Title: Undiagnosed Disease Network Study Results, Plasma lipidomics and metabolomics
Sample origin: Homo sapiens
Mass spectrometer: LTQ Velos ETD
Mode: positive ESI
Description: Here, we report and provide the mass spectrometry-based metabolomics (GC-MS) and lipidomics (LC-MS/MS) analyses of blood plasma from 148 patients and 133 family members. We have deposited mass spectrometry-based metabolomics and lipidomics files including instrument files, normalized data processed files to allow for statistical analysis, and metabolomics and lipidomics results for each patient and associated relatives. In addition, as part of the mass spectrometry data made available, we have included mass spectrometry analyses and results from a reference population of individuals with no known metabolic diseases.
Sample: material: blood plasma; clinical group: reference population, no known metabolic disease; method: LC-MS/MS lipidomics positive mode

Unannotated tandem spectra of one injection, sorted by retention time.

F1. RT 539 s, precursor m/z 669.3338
- over 30%: 613.2703	669.3320	369.1833	557.2078
- 5 to 30%: 313.1208
- up to 5%: 181.0264	283.1103	339.1730	245.0942	195.0422

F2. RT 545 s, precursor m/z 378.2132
- over 30%: 360.2770	361.1770	157.1196	113.0279	99.0254	318.2609	248.2227	115.1108
- 5 to 30%: 343.2596	101.1411	195.2508	111.1522	179.0604	123.1575	289.1537	332.3007	320.2798	301.2441	336.2380	139.1554	159.0784	228.9902	85.0388	334.1921	252.3140	165.1188	109.1395	219.1695	235.0845	155.1536	191.2250	346.4066	131.0974	278.1865	207.1872	303.3492

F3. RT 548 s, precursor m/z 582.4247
- over 30%: 283.2639
- 5 to 30%: 526.2621	104.1068	354.2737	133.0857	128.9771	156.9659	296.0394	485.1997
- up to 5%: 129.8255	257.8734	237.2002

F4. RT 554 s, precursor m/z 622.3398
- over 30%: 562.3384
- 5 to 30%: 563.3749	506.3228	604.5099	605.4073	503.2526	613.2401	603.4800
- up to 5%: 587.3934	184.1317	459.2493	481.4590	614.0898	340.2580	341.4207	548.4023

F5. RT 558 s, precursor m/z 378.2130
- over 30%: 360.3214	361.1796	98.9810	115.0812	157.0737	97.0687	113.1357	359.3833	343.1848	248.0516
- 5 to 30%: 123.1305	111.0803	101.0891	95.0801	141.0742	155.1495	318.3774	195.0011	320.1970	289.2473	151.1798	231.2418	85.1064	250.1960	319.3143	171.2100	142.1140	315.2691	159.0297	290.2545	264.2311	265.2927	304.1309	247.2053	93.0812	251.3096

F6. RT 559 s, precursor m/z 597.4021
- over 30%: 219.1749
- up to 5%: 195.0997

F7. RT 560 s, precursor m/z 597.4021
- over 30%: 219.1850
- 5 to 30%: 579.7742	580.4642
- up to 5%: 579.0148	524.3436	203.1283

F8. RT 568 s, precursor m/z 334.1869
- over 30%: 317.1645	316.2064	97.1332	101.1151
- 5 to 30%: 113.0266	171.1566	215.1354	111.0792	169.1550	99.1203	299.2040	115.1099	157.1129	123.1563	167.1627	149.1592	109.1475	204.1227	274.2689	141.1232	137.1177	257.2476	151.0464	290.2389	287.9989	131.1608	165.1935	271.1228	298.3434	243.2842	229.2156	203.2032	225.2418
- up to 5%: 155.1243	289.2353	276.2319

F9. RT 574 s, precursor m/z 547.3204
- over 30%: 529.4677	530.3560	487.3206
- 5 to 30%: 528.5850	511.4567	417.2159	489.2969	459.3087	488.3568	512.3009	309.1223	539.0163	269.2556	503.2695	307.2081	447.3796	473.2345	389.3645	486.3344	485.4063	377.1544
- up to 5%: 515.3763	345.2216	435.3769	431.3841	405.3749	341.1512	387.1900	327.2123	402.7572	357.3016	433.3867	321.2244	347.2247	501.4931	407.1155

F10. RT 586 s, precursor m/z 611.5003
- over 30%: 593.3843	481.1534	553.2864	551.3135	473.3766	283.1031	367.0638	356.0685	579.4667	594.4824
- 5 to 30%: 523.3166	355.1321	497.1894	583.6710	423.3026	311.1657	537.3328	409.1880	323.1918	351.1341	479.3541	309.1981	365.2399	567.3237	592.4779	251.0704	465.1862	253.0151	337.1253	353.2457	307.2746	339.2793	495.3396	467.3426	295.1571	267.1662

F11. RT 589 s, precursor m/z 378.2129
- over 30%: 360.3397	361.1974	157.0400	99.1332	343.2126	359.2864
- 5 to 30%: 113.0715	97.0690	115.1097	248.2070	141.0997	123.0863	111.1048	101.1127	320.0964	301.1336	159.1569	318.3868	319.2902	332.2961	85.0795	290.2597	342.2770	195.1230	137.0728	221.2772	155.0846	125.0744	334.0237	131.1612	346.9765	315.2819	279.7187	151.1709	333.2279	211.1933

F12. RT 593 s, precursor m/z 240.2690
- over 30%: 222.1374	97.0698	83.1053	111.1189	69.0220	223.1530
- 5 to 30%: 133.1347	57.0853	221.1314	204.1870	85.1210	194.1685	212.2390	198.1164	193.1390	179.1519	182.1241	134.0835	151.1076	170.9055	169.1171	109.1133	165.1445	164.2072	166.0574
- up to 5%: 195.1470	89.0794	199.0757	109.9818	121.0740	183.0565	196.0858	135.9320	99.9842	168.1194	58.9756

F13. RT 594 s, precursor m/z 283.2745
- over 30%: 240.2691	283.2770
- 5 to 30%: 97.1011
- up to 5%: 266.2477	111.1169	248.2466	247.2426	265.2532	95.0855	114.0917

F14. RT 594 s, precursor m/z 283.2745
- over 30%: 240.2705
- 5 to 30%: 265.2099	247.1887	248.2657
- up to 5%: 177.1231	237.1725	223.1942	225.1724

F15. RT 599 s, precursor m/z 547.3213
- over 30%: 529.4905	528.5714
- 5 to 30%: 530.3972	487.3116	489.3939	511.4619	417.2768	459.3492	515.6218	503.2715	501.4155	512.4411	488.3628
- up to 5%: 433.3298	497.4518	389.4543	265.2041	361.3063	447.3060	419.2484	309.2576	403.3930	445.4286	279.2493	471.4241	435.4857	431.2466	321.3368	391.3734	401.2312	319.3050	322.3030	371.2213	359.2915	510.5694	493.5014

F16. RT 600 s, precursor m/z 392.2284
- over 30%: 375.2693	374.2401	148.9959	357.1898	280.1718	113.1219	99.0284
- 5 to 30%: 157.0375	279.1585	149.9537	373.3178	262.1662	97.0291	329.1699	167.1152	195.0970	123.1242	114.1553	332.2544	334.3265	141.0404	346.3849	315.2253	347.2852	167.9870	341.2673	109.0383	333.2436	307.3168	196.0979	95.0929	151.1128	261.2146	169.1067	293.2920	350.1635

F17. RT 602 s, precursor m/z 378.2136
- over 30%: 360.3455	361.2132	99.0878	157.0587	101.0599	113.0846	318.2148	123.1121	115.1084	97.1136
- 5 to 30%: 141.1319	343.3543	359.3473	159.1229	248.2640	195.0681	139.1546	369.3192	289.2729	109.1094	142.1884	125.0141	171.1676	303.1773	347.0700	332.2512	266.2781	265.2399	155.0332	290.3057	89.0916	342.2736	320.2715	293.3381	314.3315	177.1748

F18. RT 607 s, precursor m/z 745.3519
- over 30%: 727.6696	687.3500	728.6080
- 5 to 30%: 685.5020	184.1222	615.4877	726.7790	311.2222	657.5732	557.3084	443.1985
- up to 5%: 501.2191	265.2717	639.6674	309.2493	441.3979	684.6281	710.5978	683.5810	353.2763	541.4178	597.5344	701.2393	357.4249	709.6138	313.2729	713.5222	613.4698	529.3440	715.8815	515.4016	369.2511	671.5927	699.4467	543.3766	407.2249

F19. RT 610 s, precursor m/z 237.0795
- over 30%: 219.1533
- 5 to 30%: 179.1160	205.2229	191.1540	104.1264	195.1874	109.0335	209.1428	201.1507	175.1495
- up to 5%: 218.1489	113.0895	181.1753	163.2039	137.1455	159.1646	173.1616	193.2246	155.1166	111.0993	161.2019	165.0440	139.0647

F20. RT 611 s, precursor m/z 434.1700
- over 30%: 237.0798
- 5 to 30%: 415.3579	163.0611	99.0440	416.3619	97.0647
- up to 5%: 123.0808	113.0596	109.1010	115.0760	101.0594	169.0865	109.0660

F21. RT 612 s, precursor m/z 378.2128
- over 30%: 360.2498	361.2456	99.0201	157.1215	97.0951	343.2887
- 5 to 30%: 123.1089	113.0611	359.2640	115.0820	141.0538	111.1430	248.1731	318.2650	133.1079	155.1251	320.2477	336.3473	109.1432	153.1288	290.2793	195.1646	137.1113	95.0476	139.0759	159.1795	301.2109	304.3284	165.1998	81.0911	341.7163	332.2944	276.3048	311.1461	177.1706	355.1645

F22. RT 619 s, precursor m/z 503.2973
- over 30%: 485.3669	467.3885
- 5 to 30%: 486.2691	443.2802	457.3142	449.4037	280.2452	484.4699	471.4339	391.3003	373.2619	369.2942	445.0417	387.2714	459.2424	264.3162
- up to 5%: 415.2272	383.2861	315.2661	405.2802	421.1743	341.2987	361.3334	375.2362	247.1814	265.2476	389.3152	281.1200	468.3215	329.2061	332.8466	263.2012	345.2126	429.0993	255.2552	439.4439

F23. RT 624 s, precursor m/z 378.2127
- over 30%: 361.1739	360.3389	99.1371	318.1853	157.0687
- 5 to 30%: 115.0843	248.1882	343.2046	141.1385	101.1374	113.0800	123.0486	111.1096	195.1472	159.1729	95.0079	342.2575	139.0696	327.2094	142.1670	335.9834	127.1521	334.3791	275.2307	345.9277	117.0880	315.2296	368.9389	271.2103	169.1601	290.2114	209.8478	227.1593	333.2751	262.2923	289.2081

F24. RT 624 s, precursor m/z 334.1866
- over 30%: 317.1448	316.2191
- 5 to 30%: 169.1211	101.1054	97.1315	215.1284	299.2429	99.0426	115.0529	112.9944	109.0936	157.0074	171.1059	166.9942	149.0837	187.1362	155.0486	111.1082	204.0693	131.0953	289.0716	274.2639	141.0410	139.0941	123.1574	153.1104	276.1465	306.0915	257.1614	241.2137	249.1342	193.0809	127.0863
- up to 5%: 298.2059	203.1646	125.0190

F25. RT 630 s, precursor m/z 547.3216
- over 30%: 529.4456	530.3287	528.6049
- 5 to 30%: 511.3146	417.2671	487.2636	489.2899	515.4059	497.4055	459.4289	512.3346	538.8521	503.3910	433.4080
- up to 5%: 309.1768	501.3923	245.1341	447.3676	435.3618	389.2093	415.4361	265.2297	485.2977	405.3109	419.4320	449.5074	303.1053	403.3085	293.2143	365.3321	465.3084	371.1912	473.1994	291.1957	343.2312	279.2147

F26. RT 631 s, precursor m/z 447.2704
- over 30%: 430.3792	431.2449	429.4034	413.2369
- 5 to 30%: 169.1641	318.2413	403.2526	99.0469	415.4522	371.2854	97.0463	397.2766	123.1454	141.0964	290.1648	388.3586	125.9960	115.1307	113.0666	157.1786	381.2714	416.3792	142.0942	439.7627	137.1111	412.2873	289.1867	243.0496	204.1057	101.0055	109.1360	432.0974	111.0934	125.0956	317.3666	411.3535

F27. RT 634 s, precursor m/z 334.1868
- over 30%: 317.1667	316.2464
- 5 to 30%: 101.0645	115.1166	171.1569	299.1777	113.0243	97.0662	169.1678	157.0968	167.0920	111.1089	215.2022	123.0408	274.2523	149.0517	99.1072	131.0217	187.2262	109.0356	271.0028	155.1210
- up to 5%: 276.2815	204.1313	139.1393	257.1429	151.1618	195.1878	180.1616	121.0775	127.1268	85.1215	153.1383	185.1443	325.7420	235.2025

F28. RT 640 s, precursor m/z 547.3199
- over 30%: 529.4093	528.4984	530.2852
- 5 to 30%: 487.2583	417.2009	511.5311	515.5076	322.2545	489.2390	459.2882	497.5286	391.3019
- up to 5%: 512.3254	510.8457	428.3263	321.2503	470.0819	433.3872	435.3520	357.2988	427.2917	343.2836	345.1870	265.1530	403.2489	538.7556	361.1502	503.2910	488.2832	387.1909	347.3141	311.2835	333.1107	431.3549	434.4586	279.2031

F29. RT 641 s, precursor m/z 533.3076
- over 30%: 515.4740
- 5 to 30%: 497.3461	516.3555	524.9060	514.5526	473.2777	403.3141	475.3975	501.4512	445.2614	498.3847	419.4735	487.5541
- up to 5%: 343.2627	421.3818	433.4515	389.3998	417.3548	265.3007	407.4112	345.2296	489.4102	401.4052	305.3089	293.3073	459.4225	474.4379	361.3109	431.5058	363.3092	405.2723	457.3129	279.3197	303.2514	521.8888	371.3009

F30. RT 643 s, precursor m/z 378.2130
- over 30%: 361.1556	360.2548	99.0475	157.0537	113.0796
- 5 to 30%: 97.0215	115.1261	111.0597	141.1060	318.3289	101.0991	248.1078	155.0829	195.1693	343.3297	123.1174	359.3606	95.0572	315.1772	231.2070	342.2039	169.1746	139.1362	179.0818	125.0976	116.9688	151.1523	137.0994	336.2809	291.2256	203.1529	265.1971	131.0074	171.0556	133.0085	334.2124

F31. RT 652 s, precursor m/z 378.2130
- over 30%: 360.2736	361.2926	318.2465	115.1201
- 5 to 30%: 157.1558	111.0813	112.9853	359.2866	248.2329	141.1330	343.1821	142.1277	169.1753	315.1772	195.2469	137.0841	342.1822	95.1036	301.3545	139.1662	159.1648	311.1272	131.1629	319.0818	177.2293	219.1832	333.2284	155.1376	229.2234	320.1180	171.2022	251.2350	124.9843	231.1527
- up to 5%: 336.2374	341.0566

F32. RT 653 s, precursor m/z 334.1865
- over 30%: 317.1383	316.1850
- 5 to 30%: 171.1571	101.0724	299.2471	215.2616	169.1050	157.0898	97.0614	99.0396	113.0553	141.1162	108.9981	274.1949	115.1068	111.1087	123.1384	204.1184	131.0693	149.1606	95.1327	193.1826	167.0331
- up to 5%: 187.1242	241.2856	85.1042	275.9256	288.2078	201.0115	259.0782	226.9065	212.2162	161.1815	243.2534	211.2020	306.2018

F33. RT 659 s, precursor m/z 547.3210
- over 30%: 529.4487	528.5739	530.3051
- 5 to 30%: 417.3452	511.4167	515.4229	487.3458	489.1692	497.5150	512.2466	501.3633	503.3443	459.4741
- up to 5%: 403.3228	433.3395	321.2699	473.1773	471.3707	399.3492	415.2243	263.2800	405.4062	443.2416	371.2867	510.5292	435.3185	347.2404	281.1725	363.2863	265.1565	279.3131	255.1935	419.4266	291.1395	428.4745	391.3399

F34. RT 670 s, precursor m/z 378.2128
- over 30%: 361.1538	360.2691	99.0204	97.0573	156.9864	115.0173	318.2130
- 5 to 30%: 248.1328	113.0055	343.2334	101.0219	141.1439	195.1586	123.1293	111.1306	231.2140	159.0665	155.1442	320.2498	342.1557	290.2004	93.1229	331.3520	171.1166	139.1186	332.3056	142.1793	222.9915	125.1287	369.4193	246.9094	336.2579	196.2208	203.1390	138.0597	311.1962

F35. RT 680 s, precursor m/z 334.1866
- over 30%: 317.1143	316.0763
- 5 to 30%: 171.0714	215.1633	157.1415	115.1507	169.1349	101.1212	113.0707	274.1729	111.1131	299.2332	109.1244	167.1044	149.0178	298.1796	99.1240	153.1459	125.0233	271.2340	141.1129	288.2361	243.2591
- up to 5%: 139.0652	278.3071	325.9060	131.1089	127.0610	289.2408	272.1012	221.1337	187.1791	290.1676	257.1262	267.0694	203.2020

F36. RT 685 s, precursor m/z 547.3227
- over 30%: 529.4862	528.5965
- 5 to 30%: 530.3563	487.2726	489.4487	515.4829	459.3939	417.3582	511.5663	497.5109	503.3227	512.4178	485.4159	433.2760
- up to 5%: 501.4005	488.4520	448.6642	435.3696	359.3178	364.7608	458.4473	389.3125	447.3322	265.2451	443.3668	275.1375	486.5133	293.2408	377.2836	431.4151	391.2884	403.3829	357.2668	347.3382	333.3429	471.3463

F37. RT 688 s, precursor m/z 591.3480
- over 30%: 573.5151
- 5 to 30%: 559.4882	574.3943	555.4985	572.5768	541.5192	531.1677	375.3220	523.5898	461.3283	533.4052
- up to 5%: 503.3306	447.4379	391.2900	545.3997	449.3933	433.3550	289.2603	357.3556	477.3387	517.2981	556.4243	529.5176	405.3426	279.2483	547.4765	431.3540	558.6367	387.2360	435.4490	491.3678	513.4033	377.2448	419.3221	417.2465	475.2644

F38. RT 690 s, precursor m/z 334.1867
- over 30%: 317.3118	316.3786
- 5 to 30%: 169.1424	101.1097	114.9784	97.0968	299.2320	171.1586	123.1574	149.1758	274.2357	167.0510	109.0921	215.2062	157.1695	113.1381	131.1508	292.2321	257.1006	271.1603	204.2293	229.0735	151.1320	267.0547	127.1675	153.1194	252.2464	143.0803
- up to 5%: 241.2358	246.2255	159.1578	289.2086	187.1721	245.2396	200.2527	191.2303

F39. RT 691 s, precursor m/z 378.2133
- over 30%: 361.2773	360.3815	343.0215	99.0886	157.1329	359.3165
- 5 to 30%: 115.1107	97.0321	318.0821	141.1649	248.1594	113.0588	290.2430	109.0634	95.0834	195.1696	332.2954	171.0715	231.2128	159.1996	301.2550	142.1476	320.2390	311.2714	191.2213	197.1800	315.1317	333.2564	219.1931	196.2183	185.2089	294.1973	327.2469	121.1070	259.1806	119.0970

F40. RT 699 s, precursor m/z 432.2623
- over 30%: 415.3469	416.2692
- 5 to 30%: 313.3787	373.2161	375.1343	401.3894	320.8841	312.2888	397.3285	389.3548	398.1927	311.2835	323.0212	333.2274	387.3035	283.2776	345.2563
- up to 5%: 275.2457	303.2885	289.2852	149.0904	335.3682	371.2703	249.2699	331.3443	305.2498	327.1898	263.2294	359.2940	209.1942	277.2371	141.1029	265.2465	405.5001	247.1988	205.1722
